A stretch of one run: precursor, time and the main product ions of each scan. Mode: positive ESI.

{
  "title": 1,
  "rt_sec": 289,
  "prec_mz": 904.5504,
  "productMz": [89.059,111.045,129.057,161.129,177.109,215.126,216.133,249.064,259.153,303.175,304.986,347.218,395.700,413.270,415.304,417.216,422.234,465.252,489.299,506.259,539.163,542.141,608.355,725.324,850.491,896.890,902.389,904.547],
  "intensity": [71,69,91,69,113,999,97,69,91,87,83,89,85,89,81,71,69,69,89,71,85,77,69,99,71,83,75,461]
}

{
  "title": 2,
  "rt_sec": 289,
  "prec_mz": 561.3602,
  "productMz": [83.048,119.996,133.055,143.063,215.109,238.087,259.170,262.156,264.078,267.182,274.145,321.169,378.652,419.170,431.137,451.336,459.310,463.278,467.244,504.480,523.294,530.309,530.619,545.364,554.349,559.247,559.325,561.353],
  "intensity": [201,108,102,117,108,99,102,105,156,129,105,111,102,99,105,99,114,114,99,99,105,117,105,99,111,201,279,999]
}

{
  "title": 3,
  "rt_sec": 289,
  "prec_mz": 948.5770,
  "productMz": [89.060,121.064,178.036,197.133,201.129,215.128,216.127,217.133,242.128,259.159,281.186,283.103,307.191,355.086,385.061,404.093,422.211,479.263,480.291,481.177,482.906,517.279,550.270,622.366,664.716,684.278,713.378,948.591],
  "intensity": [90,75,87,116,106,999,152,128,82,184,94,85,90,80,85,99,92,94,94,82,85,99,109,94,80,87,75,387]
}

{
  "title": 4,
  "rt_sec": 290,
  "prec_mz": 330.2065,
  "productMz": [113.058,125.098,127.074,135.119,138.089,164.063,165.127,182.051,189.071,189.123,195.136,199.061,215.177,223.175,235.135,254.936,267.175,269.164,275.207,290.235,293.210,294.217,302.203,303.767,311.234,312.257,325.316,330.209],
  "intensity": [75,75,62,95,90,57,59,62,72,67,57,124,80,67,75,75,59,80,62,103,114,119,75,83,75,75,77,999]
}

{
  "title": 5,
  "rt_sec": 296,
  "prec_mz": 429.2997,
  "productMz": [111.040,116.032,131.089,133.071,143.093,144.084,154.064,159.080,169.102,213.136,240.169,247.107,247.138,247.163,251.180,267.170,280.183,286.198,287.217,342.089,357.250,365.322,394.255,411.296,412.194,413.299,427.188,429.294],
  "intensity": [88,78,71,110,125,78,103,76,76,93,73,113,81,88,76,95,88,115,78,95,93,83,73,211,78,108,130,999]
}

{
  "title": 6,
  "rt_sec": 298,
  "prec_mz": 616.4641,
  "productMz": [89.059,99.081,117.092,175.132,204.975,212.911,243.939,245.945,246.921,247.935,287.948,291.218,291.941,321.147,329.962,331.954,349.253,351.965,352.945,389.235,393.967,413.971,476.000,558.014,599.439,614.288,614.311,616.465],
  "intensity": [135,159,701,266,162,122,135,128,300,223,138,194,144,183,197,191,138,175,125,130,197,183,128,388,678,197,189,999]
}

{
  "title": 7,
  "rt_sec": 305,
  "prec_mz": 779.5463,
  "productMz": [145.101,147.117,199.149,201.165,213.164,215.180,309.258,310.261,325.253,327.268,337.253,338.256,353.248,355.264,356.267,371.258,372.263,373.274,374.277,389.270,390.272,391.284,392.288],
  "intensity": [65,49,41,40,44,56,456,106,134,45,158,43,60,542,139,356,91,639,153,240,62,999,284]
}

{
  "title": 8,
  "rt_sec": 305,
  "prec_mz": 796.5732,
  "productMz": [309.258,310.262,325.253,326.255,335.237,337.252,353.248,355.262,356.265,371.258,372.261,373.273,374.275,389.268,390.271,391.284,392.287,406.296,407.299,408.311,409.315,411.251,412.254,413.266,604.390],
  "intensity": [230,54,313,77,44,59,125,290,63,753,180,374,89,515,111,622,141,751,193,273,65,999,179,262,52]
}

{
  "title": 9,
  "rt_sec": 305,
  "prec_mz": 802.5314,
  "productMz": [309.259,355.264,373.274,391.284,392.287,408.310,411.251,412.255,413.266,414.270],
  "intensity": [53,66,88,136,57,50,999,269,625,158]
}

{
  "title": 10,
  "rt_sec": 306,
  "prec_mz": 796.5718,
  "productMz": [309.258,325.253,326.257,353.248,355.263,371.258,372.262,373.272,389.268,390.272,391.284,392.286,406.295,407.299,408.309,411.251,412.254,413.266,426.253],
  "intensity": [58,246,58,112,86,609,168,115,429,107,178,47,628,172,84,999,219,116,46]
}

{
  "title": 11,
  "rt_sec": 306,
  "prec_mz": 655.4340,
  "productMz": [98.984,145.101,147.117,199.149,213.164,307.241,309.257,325.252,326.256,335.237,353.247,354.251,355.262,371.258,372.261,373.270,389.268,390.270,391.283,655.432],
  "intensity": [112,44,114,48,42,58,74,573,128,67,228,58,80,999,272,106,551,129,100,162]
}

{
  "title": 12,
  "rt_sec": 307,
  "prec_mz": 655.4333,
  "productMz": [98.984,147.117,199.149,213.165,307.242,325.252,326.255,335.237,353.247,354.250,355.262,371.257,372.262,373.269,389.269,390.273,391.283,655.433],
  "intensity": [120,91,41,42,55,485,117,73,192,62,66,999,289,82,607,142,89,180]
}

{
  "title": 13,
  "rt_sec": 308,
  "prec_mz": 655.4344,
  "productMz": [98.984,147.116,197.133,267.172,307.242,325.252,326.254,335.239,353.249,354.250,355.260,371.258,372.261,373.267,389.267,390.270,391.282,655.436],
  "intensity": [139,61,43,41,72,512,123,72,182,52,63,999,262,71,537,164,50,177]
}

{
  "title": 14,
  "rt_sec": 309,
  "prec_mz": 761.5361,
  "productMz": [133.088,145.095,147.115,213.165,229.125,255.214,257.150,307.239,325.254,326.256,335.237,349.163,353.250,354.247,355.264,356.266,371.189,371.258,372.257,373.274,389.269,390.273,391.277,445.227,446.233,463.233,759.421],
  "intensity": [58,48,116,104,43,45,47,128,554,134,50,46,206,68,139,42,64,999,309,145,840,331,85,136,63,65,49]
}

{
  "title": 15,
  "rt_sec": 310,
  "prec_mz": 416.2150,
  "productMz": [119.085,120.089,135.079,136.082,355.266,373.272],
  "intensity": [999,120,152,40,56,44]
}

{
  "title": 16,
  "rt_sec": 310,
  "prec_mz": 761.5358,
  "productMz": [89.059,117.069,124.084,127.110,131.083,144.093,147.118,184.121,197.136,223.152,283.204,307.245,325.253,335.240,348.706,353.248,355.257,371.216,371.258,372.262,373.268,374.276,389.267,390.266,391.292,397.717,447.253,758.471],
  "intensity": [56,48,59,62,67,47,70,51,51,67,51,60,382,74,50,305,167,69,999,232,96,61,770,217,96,47,46,64]
}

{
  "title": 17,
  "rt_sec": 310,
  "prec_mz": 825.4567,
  "productMz": [119.087,135.081,281.133,415.210,416.211,418.338,432.240,437.193,438.197,439.206],
  "intensity": [166,51,43,115,45,45,46,999,397,59]
}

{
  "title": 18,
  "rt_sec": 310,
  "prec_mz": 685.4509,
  "productMz": [89.058,135.117,157.096,199.147,213.173,227.179,261.182,272.259,285.223,337.250,338.255,355.263,356.271,373.273,374.286,391.152,563.306,643.985],
  "intensity": [51,41,63,67,44,64,59,78,88,92,65,999,140,547,67,42,45,41]
}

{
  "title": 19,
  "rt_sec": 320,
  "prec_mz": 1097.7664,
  "productMz": [339.268,357.279,358.283,375.290,785.592,786.597,787.598],
  "intensity": [60,999,248,82,291,176,41]
}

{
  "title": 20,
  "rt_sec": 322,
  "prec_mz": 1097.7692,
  "productMz": [339.268,357.278,358.281,375.290,785.593,786.597],
  "intensity": [55,999,230,91,238,142]
}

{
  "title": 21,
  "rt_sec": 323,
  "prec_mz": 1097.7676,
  "productMz": [339.268,357.278,358.282,375.289,785.592,786.597],
  "intensity": [59,999,240,96,294,153]
}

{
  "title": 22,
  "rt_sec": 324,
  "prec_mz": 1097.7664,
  "productMz": [339.268,357.279,358.282,359.286,375.290,785.593,786.597,787.601],
  "intensity": [67,999,239,41,91,333,181,42]
}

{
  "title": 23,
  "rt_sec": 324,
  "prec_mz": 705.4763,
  "productMz": [339.268,357.278,358.282,359.284,375.288],
  "intensity": [62,999,262,46,103]
}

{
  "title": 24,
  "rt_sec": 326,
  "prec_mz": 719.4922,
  "productMz": [189.163,221.154,225.164,357.279,358.281,359.284,375.289,410.325],
  "intensity": [42,42,58,999,255,46,47,112]
}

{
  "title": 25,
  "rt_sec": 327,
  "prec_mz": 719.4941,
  "productMz": [145.100,225.164,243.210,285.181,339.268,345.205,357.277,358.280,375.289,410.323],
  "intensity": [42,104,41,88,50,49,999,203,76,106]
}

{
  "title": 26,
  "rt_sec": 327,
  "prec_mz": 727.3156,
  "productMz": [131.084,141.072,159.116,169.102,170.097,183.114,225.161,285.184,286.187,287.194,337.232,357.277,358.280,359.285,410.333,411.331,413.262,414.267,415.282,416.285,433.293,607.278,665.320,667.301,668.323,704.296,725.337,727.319],
  "intensity": [60,49,75,92,54,58,194,110,93,61,66,135,155,68,74,94,85,78,999,284,228,131,68,87,66,57,378,619]
}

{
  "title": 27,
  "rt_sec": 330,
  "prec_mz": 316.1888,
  "productMz": [84.082,86.098,91.052,112.070,131.084,132.066,135.042,136.046,138.084,149.061,151.087,172.949,179.176,185.061,187.077,194.152,207.009,207.036,211.178,225.194,227.200,229.069,234.232,261.220,270.281,296.235,314.185,316.193],
  "intensity": [94,165,186,92,78,66,714,97,73,153,61,73,61,61,82,80,80,82,71,94,130,68,59,75,75,92,61,999]
}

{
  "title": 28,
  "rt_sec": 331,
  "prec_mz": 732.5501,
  "productMz": [117.096,125.087,131.070,147.118,175.135,198.134,215.144,256.882,297.189,309.226,339.290,349.256,357.216,357.281,401.164,539.283,657.307,657.352,658.327,659.358,679.157,692.737,705.373,715.526,729.329,729.801,730.538,732.550],
  "intensity": [135,109,255,138,236,114,128,101,157,120,120,122,135,101,141,159,313,247,122,125,101,104,101,149,181,101,106,999]
}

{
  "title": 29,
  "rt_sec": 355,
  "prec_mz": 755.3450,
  "productMz": [129.071,133.088,141.075,144.086,165.088,183.118,184.125,197.133,221.136,253.193,254.202,313.221,314.218,395.220,453.268,455.237,515.260,635.302,637.317,695.327,696.316,697.334,751.388,752.346,752.408,753.378,753.497,755.349],
  "intensity": [32,34,39,37,36,32,36,37,31,90,82,45,39,46,41,32,126,122,42,255,105,42,82,37,36,144,254,999]
}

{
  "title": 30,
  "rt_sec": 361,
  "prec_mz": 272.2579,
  "productMz": [212.200,212.239,230.207,230.249,231.256,254.249,254.285,272.260],
  "intensity": [54,156,83,999,251,203,74,794]
}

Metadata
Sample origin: Homo sapiens
Mass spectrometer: maXis impact HD
Method: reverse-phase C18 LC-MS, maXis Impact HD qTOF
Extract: 90% ethanol-water
Material: stool (fecal swab)
Title: American Gut Phase 1 - Metabolomics
